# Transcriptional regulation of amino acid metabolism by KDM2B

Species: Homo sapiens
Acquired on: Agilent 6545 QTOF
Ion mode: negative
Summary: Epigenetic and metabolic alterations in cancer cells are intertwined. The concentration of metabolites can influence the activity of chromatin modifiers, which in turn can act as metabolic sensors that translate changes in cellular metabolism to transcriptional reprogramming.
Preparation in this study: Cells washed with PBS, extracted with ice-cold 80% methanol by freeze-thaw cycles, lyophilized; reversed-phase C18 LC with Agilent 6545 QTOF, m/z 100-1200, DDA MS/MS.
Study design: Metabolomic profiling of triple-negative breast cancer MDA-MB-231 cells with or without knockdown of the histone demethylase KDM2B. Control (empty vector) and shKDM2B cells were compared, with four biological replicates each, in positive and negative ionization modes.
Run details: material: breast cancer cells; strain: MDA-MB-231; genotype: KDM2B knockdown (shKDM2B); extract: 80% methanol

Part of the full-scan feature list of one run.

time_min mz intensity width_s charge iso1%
0.95 178.9769 3.2e5 4 - -
1.01 148.9487 1.1e6 4 1 14
1.01 164.9264 5.7e5 5 - -
1.02 158.9775 1.7e7 4 1 11
1.02 174.9552 8.2e6 5 1 3
1.02 272.9594 4.9e6 3 1 25
1.02 288.9371 3.7e6 3 1 14
1.02 130.9824 1.8e6 4 1 10
1.02 402.9176 1.3e6 2 1 29
1.02 188.9884 1.2e6 4 - -
1.02 386.9394 8.5e5 3 - -
1.02 304.9149 6.9e5 3 - -
1.02 204.9660 6.1e5 5 - -
1.02 218.9994 5.0e5 3 1 10
1.02 418.8949 4.9e5 3 1 17
1.02 262.9304 4.6e5 3 1 21
1.02 387.9410 4.0e5 3 - -
1.02 388.9371 3.5e5 3 - -
1.02 170.8322 3.2e5 3 1 4
1.03 356.9240 7.8e5 3 - -
1.03 340.9465 7.7e5 3 1 30
1.04 226.9655 4.9e6 3 1 13
1.04 242.9431 1.8e6 3 - -
1.04 424.9114 7.3e5 2 - -
1.04 476.9220 6.8e5 2 - -
1.04 544.9094 5.5e5 2 - -
1.05 362.9409 4.9e6 4 1 17
1.05 294.9536 3.9e6 3 1 13
1.05 430.9288 2.3e6 4 1 18
1.05 142.9951 2.0e6 3 - -
1.05 310.9308 1.2e6 3 - -
1.05 378.9189 1.2e6 3 - -
1.05 446.9064 8.6e5 3 - -
1.05 173.0060 6.4e5 3 - -
1.06 498.9167 1.6e6 3 1 20
1.06 566.9024 1.5e6 3 1 25
1.06 634.8905 1.2e6 3 1 25
1.06 702.8796 1.1e6 3 1 23
1.06 514.8940 9.5e5 3 1 10
1.06 278.9712 8.9e5 3 - -
1.06 582.8804 8.8e5 3 1 15
1.06 346.9585 7.5e5 3 - -
1.06 770.8677 7.5e5 3 1 30
1.06 650.8676 7.4e5 3 1 23
1.06 718.8553 5.7e5 3 1 32
1.06 838.8529 5.3e5 3 - -
1.06 210.9828 4.4e5 3 - -
1.06 786.8445 4.3e5 3 1 31
1.07 414.9461 6.7e5 3 - -
1.07 482.9327 6.2e5 3 - -
1.07 679.8811 5.8e5 3 1 54
1.07 713.8770 5.8e5 3 - -
1.07 781.8651 5.6e5 3 - -
1.07 747.8709 5.1e5 3 1 40
1.07 721.8632 4.9e5 3 - -
1.07 849.8492 4.8e5 3 - -
1.07 550.9218 4.7e5 3 - -
1.07 618.9098 4.6e5 3 - -
1.07 755.8580 4.6e5 3 - -
1.07 815.8591 4.4e5 3 1 43
1.07 687.8705 4.3e5 3 - -
1.07 789.8527 4.2e5 3 1 30
1.07 645.8880 3.8e5 3 - -
1.07 653.8782 3.4e5 3 - -
1.08 112.9842 4.8e7 5 1 2
1.08 248.9607 2.0e7 3 1 5
1.08 316.9478 1.8e7 3 1 6
1.08 384.9364 1.4e7 3 1 7
1.08 452.9233 1.3e7 3 1 8
1.08 520.9114 1.1e7 3 1 10
1.08 588.8995 9.5e6 3 1 11
1.08 180.9721 9.4e6 5 1 4
1.08 656.8862 7.6e6 3 1 11
1.08 724.8755 5.8e6 3 1 13
1.08 792.8614 4.1e6 3 1 14
1.08 338.9886 4.1e6 3 - -
1.08 860.8468 2.4e6 3 1 18
1.08 690.8791 1.9e6 3 1 12
1.08 536.8851 1.7e6 3 - -
1.08 758.8663 1.6e6 3 1 12
1.08 468.8967 1.5e6 3 - -
1.08 928.8356 1.5e6 3 1 16
1.08 622.8919 1.4e6 3 - -
1.08 604.8736 1.4e6 3 - -
1.08 400.9095 1.4e6 3 - -
1.08 672.8609 1.2e6 3 - -
1.08 740.8462 1.1e6 3 1 20
1.08 826.8557 1.1e6 3 1 15
1.08 332.9221 1.1e6 3 - -
1.08 808.8357 8.6e5 3 - -
1.08 264.9343 8.4e5 3 - -
1.08 766.8537 7.5e5 3 1 23
1.08 996.8214 7.5e5 3 1 22
1.08 800.8461 7.5e5 2 1 15
1.08 698.8667 7.4e5 3 1 16
1.08 732.8590 7.3e5 3 1 17
1.08 894.8415 7.0e5 3 - -
1.08 876.8219 6.3e5 3 1 23
1.08 834.8402 5.6e5 3 1 24
1.08 691.3801 5.1e5 3 2 43
1.08 902.8262 4.9e5 2 - -
1.08 725.3754 4.6e5 3 - -
1.08 630.8783 4.6e5 3 - -
1.08 1064.8092 4.4e5 3 - -
1.08 657.3893 4.2e5 3 - -
1.08 944.8095 4.0e5 2 - -
1.08 793.3642 4.0e5 3 2 146
1.08 970.8180 3.7e5 3 - -
1.08 623.3929 3.6e5 3 - -
1.08 759.3704 3.6e5 3 2 54
1.08 554.9044 3.4e5 3 - -
1.10 266.9055 9.4e5 3 - -
1.10 402.8809 4.5e5 2 - -
1.10 128.9583 3.3e5 4 - -
1.11 232.9446 8.6e6 2 - -
1.11 176.9352 5.5e6 3 - -
1.12 164.9561 2.0e7 3 - -
1.12 216.9285 1.6e7 3 - -
1.12 194.9457 1.1e7 3 - -
1.12 284.9162 6.8e6 3 - -
1.12 142.9740 3.7e6 2 - -
1.12 352.9033 2.7e6 2 - -
1.12 244.8979 2.5e6 2 - -
1.12 198.9174 1.7e6 3 - -
1.12 238.9313 1.1e6 2 - -
1.12 98.9724 8.6e5 2 - -
1.12 170.9434 8.1e5 4 - -
1.12 134.9422 3.4e5 2 - -
1.13 212.8863 5.0e6 3 - -
1.13 234.8685 2.4e6 2 - -
1.13 236.8656 1.5e6 2 - -
1.13 340.8299 1.0e6 6 - -
1.13 294.8250 9.1e5 8 - -
1.13 420.7710 4.5e5 2 - -
1.13 362.8131 4.5e5 2 - -
1.13 360.8155 4.1e5 2 - -
1.18 102.9555 1.1e7 3 - -
1.18 278.8298 7.1e6 3 - -
1.18 276.8327 4.8e6 3 - -
1.18 220.8710 4.0e6 3 - -
1.18 218.8736 4.0e6 3 - -
1.18 336.7885 3.8e6 3 - -
1.18 280.8267 3.1e6 3 - -
1.18 338.7858 2.5e6 3 - -
1.18 334.7918 2.3e6 3 - -
1.18 452.7061 2.3e6 3 - -
1.18 394.7473 2.2e6 3 - -
1.18 160.9143 2.2e6 3 - -
1.18 454.7041 1.9e6 3 - -
1.18 396.7448 1.9e6 3 - -
1.18 510.6651 1.7e6 3 - -
1.18 222.8677 1.5e6 3 - -
1.18 162.9114 1.5e6 3 - -
1.18 570.6209 1.4e6 3 - -
1.18 110.8976 1.2e6 6 - -
1.18 346.8175 1.2e6 2 - -
1.18 568.6250 1.2e6 3 - -
1.18 450.7100 1.0e6 3 - -
1.18 628.5802 9.7e5 3 - -
1.18 228.9024 9.3e5 2 - -
1.18 408.7451 7.6e5 5 - -
1.18 226.8161 7.2e5 5 - -
1.18 544.6266 6.3e5 4 - -
1.18 626.5833 6.2e5 3 - -
1.18 230.8994 6.2e5 2 - -
1.18 224.8188 6.1e5 4 - -
1.18 464.7335 5.0e5 4 - -
1.18 804.4537 4.8e5 2 - -
1.18 588.6120 4.5e5 3 - -
1.18 524.6634 4.2e5 4 - -
1.18 493.6550 3.9e5 3 - -
1.18 414.7358 3.7e5 3 - -
1.18 546.6240 3.5e5 3 - -
1.18 581.5905 3.3e5 3 - -
1.18 380.7409 3.3e5 4 - -
1.19 92.9266 1.0e8 5 - -
1.19 94.9237 7.3e7 5 - -
1.19 268.8015 2.0e7 4 - -
1.19 150.8855 1.4e7 5 - -
1.19 152.8827 1.3e7 5 - -
1.19 266.8041 1.2e7 4 - -
1.19 270.7981 1.2e7 3 - -
1.19 210.8418 1.0e7 4 - -
1.19 208.8449 7.8e6 4 - -
1.19 326.7603 6.9e6 4 - -
1.19 384.7181 3.7e6 4 - -
1.19 324.7624 3.5e6 4 - -
1.19 502.6339 3.4e6 3 1 10
1.19 444.6742 3.2e6 3 - -
1.19 442.6776 3.2e6 3 - -
1.19 560.5921 3.1e6 3 - -
1.19 562.5897 2.7e6 3 - -
1.19 500.6358 2.6e6 3 - -
1.19 284.7750 2.0e6 4 - -
1.19 558.5956 1.9e6 3 - -
1.19 108.9007 1.8e6 5 - -
1.19 382.7217 1.8e6 4 - -
1.19 410.7429 1.4e6 5 - -
1.19 286.7724 1.3e6 3 - -
1.19 392.7517 1.3e6 3 - -
